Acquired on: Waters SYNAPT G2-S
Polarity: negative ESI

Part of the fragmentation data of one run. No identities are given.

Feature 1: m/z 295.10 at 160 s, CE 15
232.827=100.0;144.942=85.6;229.048=73.9;156.913=49.6;120.939=45.9;116.928=44.1;159.891=36.9;174.053=32.4;204.859=31.5;250.995=27.0;141.008=26.1;232.843=24.3;217.095=22.5;122.935=22.4;154.910=21.6;177.915=21.6;114.989=20.7;117.936=20.7;208.841=20.7;261.847=19.8;230.836=18.9;229.848=18.0;191.868=17.1;166.939=16.2;92.025=15.3;218.845=15.1;131.898=14.4;147.890=13.5

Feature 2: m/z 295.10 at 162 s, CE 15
189.869=100.0;183.878=70.8;159.892=64.6;208.868=59.8;168.083=58.5;254.104=57.3;180.925=51.2;188.864=50.0;118.894=46.4;164.928=46.4;171.982=45.1;204.913=43.9;207.852=43.9;206.849=42.7;232.851=41.5;116.987=39.0;192.083=39.0;204.072=36.6;146.960=35.4;144.869=31.7;262.803=30.5;280.798=29.3;248.823=25.6;214.874=24.4;250.922=24.4;189.862=23.2;203.826=23.2;226.842=23.2

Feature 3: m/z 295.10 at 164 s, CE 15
158.983=100.0;117.934=97.4;70.999=83.9;232.833=83.9;243.833=82.3;234.867=67.7;165.868=66.1;136.919=58.1;120.938=46.8;278.821=45.2;280.794=43.6;147.894=41.9;148.900=41.9;235.858=41.9;234.907=40.3;132.904=36.6;164.929=35.5;219.860=33.9;161.935=30.6;106.916=29.0;166.908=29.0;251.879=29.0;135.007=28.5;92.929=27.4;190.060=27.4;208.866=27.4;279.790=27.4;135.923=25.8

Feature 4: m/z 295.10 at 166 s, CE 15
233.861=100.0;150.914=86.5;148.899=78.9;166.865=78.9;233.827=78.9;189.870=76.9;280.797=76.9;161.998=71.1;224.026=71.1;155.028=67.3;159.894=65.4;132.908=61.5;227.103=57.7;232.830=57.7;243.841=55.8;132.082=53.9;154.949=51.9;162.020=44.2;208.864=44.2;235.815=40.4;226.876=38.4;164.927=36.5;182.903=36.5;223.142=36.5;232.850=32.7;204.068=30.8;263.848=28.9

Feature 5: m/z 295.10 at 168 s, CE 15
233.857=100.0;205.865=79.4;188.864=74.1;234.825=68.9;158.907=63.7;147.894=60.4;109.059=55.2;114.991=55.2;117.935=51.7;161.919=48.2;204.888=46.6;136.936=44.8;129.925=43.1;224.819=43.1;193.878=41.4;190.879=39.6;226.933=36.2;164.894=34.5;159.897=32.8;234.867=32.8;263.792=32.8;222.839=31.0;276.842=31.0;205.859=30.3;134.048=29.3;137.035=29.3;189.869=29.3;208.863=27.6

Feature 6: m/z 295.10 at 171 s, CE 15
206.846=100.0;232.829=54.4;251.133=50.5;277.794=50.5;246.022=47.2;234.820=45.0;233.860=43.9;278.050=43.9;243.840=42.8;146.044=40.6;208.847=37.4;260.873=35.2;198.219=31.9;278.802=31.9;164.079=30.8;191.868=29.7;234.867=28.6;234.881=28.6;149.908=27.5;198.055=27.5;144.947=24.2;150.919=24.2;249.071=24.2;232.834=24.0;172.889=23.1;234.829=22.0;161.895=19.8;166.860=19.8

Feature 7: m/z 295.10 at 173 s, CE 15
190.882=100.0;206.849=86.1;232.830=60.0;147.891=53.9;115.988=51.3;114.989=42.6;234.867=37.4;159.892=29.6;148.898=28.7;207.855=28.7;145.894=27.8;138.916=26.8;226.868=25.2;215.880=24.4;243.833=23.5;137.136=20.9;158.887=20.8;93.973=19.1;122.930=19.1;146.962=19.1;229.882=18.3;208.162=16.5;277.802=16.5;233.863=16.0;233.856=15.8;132.904=15.6;179.934=15.6;248.902=14.8

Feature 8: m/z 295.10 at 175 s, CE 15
186.805=100.0;276.840=88.1;233.857=81.6;76.969=79.0;117.937=67.1;148.899=65.8;243.835=56.6;232.783=51.3;155.898=48.7;157.049=48.7;278.802=47.9;185.886=44.7;189.869=43.4;187.877=42.1;234.010=40.8;216.874=39.0;159.086=38.2;276.804=36.8;132.907=35.5;176.910=35.5;162.872=35.4;206.870=32.9;158.896=31.6;220.858=30.3;229.928=30.3;144.945=29.0;208.847=29.0;253.867=29.0

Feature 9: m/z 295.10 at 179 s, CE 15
178.928=100.0;74.954=89.3;217.102=89.3;189.873=76.8;183.876=66.1;148.898=64.3;205.884=62.5;262.823=60.7;114.989=58.9;159.895=58.9;162.916=55.4;224.021=51.8;232.825=50.0;209.852=48.2;192.899=46.4;208.865=46.4;135.918=41.1;249.834=41.1;130.968=39.3;186.834=35.7;170.894=33.9;219.859=33.9;221.836=33.9;232.839=33.9;263.054=33.9;227.113=32.2;250.071=32.2;175.063=31.8

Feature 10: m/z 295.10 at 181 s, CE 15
233.860=100.0;207.847=98.6;126.972=95.9;133.017=77.1;159.893=77.1;234.869=77.1;207.861=74.3;132.927=68.9;250.840=64.8;120.936=58.7;76.947=58.1;269.120=58.1;120.932=58.0;259.812=54.1;261.845=54.1;208.999=52.7;241.028=52.7;235.832=51.4;124.041=47.3;146.024=45.9;234.861=44.6;217.884=37.8;219.858=37.8;280.794=37.8;227.888=36.5;117.938=36.1;243.843=31.1;190.119=29.7

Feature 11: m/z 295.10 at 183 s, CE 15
275.901=100.0;232.835=69.1;214.879=67.0;159.892=63.8;279.199=59.6;115.988=48.8;73.944=45.8;164.936=42.6;227.080=38.3;178.084=36.2;148.894=33.0;254.046=31.9;176.112=30.9;209.854=27.7;243.842=27.7;228.998=26.6;164.926=25.5;114.933=24.5;160.938=21.3;188.860=21.3;161.894=21.0;147.890=20.2;174.065=19.2;278.796=19.2;171.876=18.1;196.007=18.1;233.862=18.1;197.920=18.0

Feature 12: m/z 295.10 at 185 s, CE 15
243.840=100.0;208.850=69.1;233.863=58.7;232.827=46.4;244.843=44.3;150.918=36.1;238.108=36.1;230.831=35.1;277.791=34.0;234.833=33.0;276.877=33.0;136.933=29.9;211.070=29.9;262.944=26.8;131.900=24.7;122.110=24.5;114.987=23.7;161.986=21.7;227.183=21.7;280.798=21.7;192.911=21.4;164.928=19.6;207.825=19.6;261.844=19.6;279.101=19.6;228.846=18.6;228.082=16.5;206.854=15.5

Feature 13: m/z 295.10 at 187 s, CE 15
198.056=100.0;245.840=92.6;264.249=91.2;159.897=85.3;216.874=75.0;132.918=72.1;154.949=67.6;174.956=60.3;280.796=60.3;233.831=58.9;183.853=50.0;122.933=49.8;217.098=44.1;148.903=44.0;174.920=42.7;249.857=42.7;191.940=39.7;120.935=38.2;137.948=38.2;147.891=38.2;235.860=36.8;278.801=36.8;207.836=35.3;148.043=33.8;158.893=33.5;277.072=32.3;154.049=30.9;189.869=30.9

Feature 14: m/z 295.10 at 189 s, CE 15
176.107=100.0;233.860=83.6;152.977=53.5;217.091=53.5;214.952=52.1;209.871=49.3;132.927=49.1;209.861=48.0;116.931=45.2;233.832=39.7;220.861=38.4;166.927=37.0;192.952=37.0;205.840=37.0;220.827=35.6;280.798=34.3;167.189=32.9;234.868=31.5;240.102=31.5;149.908=30.2;122.935=28.8;180.000=28.8;159.892=24.7;58.949=24.0;65.076=21.9;191.862=21.9;230.873=20.6;232.828=20.6

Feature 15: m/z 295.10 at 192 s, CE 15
148.901=100.0;70.996=92.7;234.891=92.7;232.833=81.8;159.889=76.4;117.936=74.6;156.960=70.9;100.954=69.1;108.080=67.3;151.925=65.5;144.942=63.6;157.016=63.6;234.830=56.3;241.870=56.3;160.927=52.7;175.923=50.9;194.122=45.5;233.865=43.6;132.930=41.8;188.883=41.8;176.078=38.2;152.901=36.4;161.890=36.4;204.837=36.4;207.863=34.5;220.861=34.5;248.814=34.5;278.805=34.5

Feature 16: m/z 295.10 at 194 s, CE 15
110.034=100.0;167.879=98.0;159.894=88.2;160.933=88.2;166.913=82.2;159.909=78.4;206.853=78.4;161.923=74.5;209.083=72.6;244.838=70.6;236.778=68.6;164.929=66.7;232.833=64.7;163.895=62.7;132.909=60.8;228.869=56.9;136.921=54.9;190.881=54.9;149.899=52.9;161.895=52.9;114.991=49.0;223.831=47.1;163.842=43.1;260.828=41.2;205.855=37.3;191.871=34.8;233.864=33.3;115.922=32.9

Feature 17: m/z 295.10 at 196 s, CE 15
263.791=100.0;233.859=98.3;234.894=94.8;117.934=74.1;235.820=68.9;150.913=67.2;178.951=65.5;116.931=63.8;233.836=58.6;84.963=56.9;159.893=56.9;163.846=56.9;234.868=53.5;114.988=51.7;164.929=50.0;216.874=46.6;221.842=44.8;158.931=43.1;146.886=41.4;166.925=39.6;243.836=39.6;280.891=39.6;204.827=37.9;232.891=37.9;259.855=37.9;189.890=36.2;227.885=36.2;149.896=34.5

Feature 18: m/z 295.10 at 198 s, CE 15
243.306=100.0;280.800=62.6;204.859=59.0;269.862=57.8;206.848=55.4;233.793=55.4;231.822=53.0;141.907=51.8;150.094=50.6;254.890=49.4;247.025=48.2;149.892=40.8;233.859=37.4;227.851=34.9;184.881=32.5;188.933=32.5;205.846=30.1;227.046=30.1;93.001=30.0;248.835=28.9;278.798=28.9;73.945=27.7;151.917=26.5;221.212=24.1;280.833=24.1;120.936=22.9;136.939=22.9;166.894=22.9

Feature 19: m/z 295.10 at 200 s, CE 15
280.798=100.0;150.940=87.0;133.928=76.1;140.927=50.0;232.871=42.4;164.929=41.3;117.940=40.2;189.869=40.2;226.878=40.2;186.070=38.0;276.794=34.8;97.030=32.6;186.863=31.5;160.894=30.4;208.862=27.2;148.897=26.1;134.052=25.0;206.876=22.8;251.901=22.8;149.907=21.7;234.865=21.7;233.833=20.7;264.803=19.6;123.095=18.5;206.859=18.5;207.832=18.5;122.933=17.4;188.804=17.4

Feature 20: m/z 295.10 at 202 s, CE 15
116.948=100.0;101.940=81.4;234.027=79.1;133.913=67.4;232.829=67.4;149.907=60.4;132.905=47.7;120.925=46.5;179.023=45.3;207.859=41.9;173.897=39.5;196.914=34.9;206.854=33.7;263.845=32.6;250.863=31.4;83.025=30.2;98.952=30.2;148.901=30.2;275.787=30.2;276.874=30.2;278.801=30.2;156.904=29.1;240.923=29.1;245.005=29.1;159.892=27.9;233.857=27.9;179.909=26.5;79.957=26.3

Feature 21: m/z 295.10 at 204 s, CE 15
82.033=100.0;229.881=74.3;227.985=70.0;250.843=60.0;189.876=57.1;168.892=54.3;189.830=54.3;234.868=52.4;138.895=47.1;174.864=47.1;159.897=44.3;227.832=38.6;138.942=37.1;144.932=37.1;210.064=35.7;132.905=32.9;203.828=31.4;91.912=29.7;172.041=27.1;207.845=27.1;120.934=27.1;208.854=25.7;162.893=24.3;122.936=22.9;105.075=21.4;164.897=21.4;129.939=20.0;144.134=20.0

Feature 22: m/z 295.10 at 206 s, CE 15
164.898=100.0;234.828=69.9;277.820=67.6;148.899=63.8;120.940=60.3;234.835=52.0;208.868=51.5;240.041=51.5;280.793=51.5;232.833=50.0;183.016=48.5;204.878=48.5;154.948=44.1;102.972=42.7;94.981=41.2;159.893=41.2;159.980=41.2;236.865=41.2;189.869=36.7;136.931=35.3;138.927=35.3;148.903=35.1;160.977=29.4;117.936=27.9;171.107=27.9;150.093=26.5;234.857=26.5;235.820=26.5

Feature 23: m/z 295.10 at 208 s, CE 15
252.081=100.0;280.803=59.2;243.837=51.7;207.855=50.6;164.926=49.4;232.829=47.0;177.888=45.8;208.965=45.8;161.891=43.4;122.933=41.0;149.901=39.8;209.070=39.8;161.072=38.5;249.855=37.4;147.915=34.9;225.029=34.9;280.795=34.8;168.858=33.7;86.967=32.5;260.825=32.5;292.788=30.1;243.842=29.1;120.938=28.9;169.086=28.9;190.871=28.9;208.866=28.9;159.895=26.5;161.045=26.5

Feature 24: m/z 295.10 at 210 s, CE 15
138.930=100.0;159.889=93.7;214.881=92.4;188.863=86.1;170.963=59.5;176.106=58.3;230.856=51.9;251.872=51.9;144.869=50.0;206.848=45.6;243.836=44.3;147.892=44.3;206.870=38.0;155.963=36.7;182.924=36.7;192.038=36.7;225.874=36.7;261.853=36.7;145.891=35.4;131.896=32.9;144.874=32.5;232.821=31.0;147.918=29.1;148.900=26.6;163.142=26.6;215.080=26.6;223.040=24.0;246.025=24.0

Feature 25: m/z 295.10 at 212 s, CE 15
132.082=100.0;164.928=90.9;144.085=89.1;208.874=80.0;233.884=80.0;160.891=72.7;227.060=69.1;189.869=58.2;171.114=56.3;176.112=56.3;197.038=50.9;234.862=50.9;52.915=49.1;139.861=49.1;225.871=49.1;191.877=47.3;210.886=47.3;230.844=47.3;163.845=45.5;160.925=43.6;206.854=41.8;214.953=41.8;216.873=41.8;152.854=40.0;190.852=40.0;108.082=38.2;209.888=36.4;117.936=36.1

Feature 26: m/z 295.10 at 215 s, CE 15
280.801=100.0;278.804=77.4;189.870=67.9;232.830=56.7;222.883=51.2;254.059=51.2;136.951=47.6;232.838=46.4;164.930=44.0;156.907=35.7;159.894=32.2;196.903=32.2;233.813=31.0;150.093=28.6;86.975=27.4;142.873=27.4;162.919=26.2;210.862=26.2;234.885=26.2;180.855=25.0;166.864=23.8;279.976=23.8;218.861=22.6;132.926=21.4;195.143=21.4;162.912=20.2;207.863=20.2;250.833=20.2

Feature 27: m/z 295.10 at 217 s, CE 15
228.985=100.0;233.169=65.1;165.937=53.2;196.030=51.4;151.916=36.7;189.870=33.9;159.896=32.1;94.939=30.3;166.927=30.3;92.920=28.4;250.801=28.4;184.866=23.9;160.895=22.9;97.027=22.0;117.938=21.9;176.109=21.1;116.989=20.2;92.038=19.3;148.903=17.4;243.836=17.4;280.795=17.4;218.867=16.5;183.895=16.4;204.857=15.6;163.841=14.7;243.882=14.7;143.982=13.8;164.842=13.8

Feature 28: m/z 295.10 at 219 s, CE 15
217.261=100.0;233.858=63.6;278.795=57.3;163.845=50.9;233.970=50.0;164.929=49.1;136.934=44.6;159.895=36.4;124.018=33.6;232.828=33.6;105.907=32.7;280.791=32.5;175.095=31.8;120.940=30.9;133.006=30.9;251.785=30.0;229.860=28.2;204.916=27.3;248.849=26.4;114.989=23.6;137.916=23.6;151.903=23.6;206.857=23.6;248.901=23.6;205.884=22.7;230.831=21.8;276.841=21.8;184.085=20.9

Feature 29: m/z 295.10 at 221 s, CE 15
263.104=100.0;156.908=97.4;183.012=80.5;148.901=72.7;120.947=68.8;120.941=67.5;158.981=62.4;225.866=57.1;130.962=52.0;243.840=45.5;102.939=44.2;165.918=33.8;161.894=31.2;193.061=31.2;205.837=31.2;123.047=28.6;163.847=28.6;195.058=28.6;99.924=27.3;215.889=27.3;232.835=26.0;161.908=24.7;160.975=23.4;166.925=23.4;205.891=23.4;233.826=23.4;207.931=22.1;277.788=22.1

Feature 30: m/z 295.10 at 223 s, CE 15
159.892=100.0;233.859=86.0;148.902=64.0;206.852=57.8;232.832=57.4;151.916=49.6;158.980=42.3;130.966=41.4;224.866=40.6;208.868=39.6;132.904=38.7;120.937=35.1;132.925=33.3;279.800=31.5;138.026=30.6;248.039=29.7;245.839=28.8;194.880=26.1;114.989=24.3;283.972=24.3;73.945=24.1;161.892=22.5;258.844=21.6;190.876=19.8;279.883=19.8;232.826=19.4;280.798=17.1;232.861=15.3
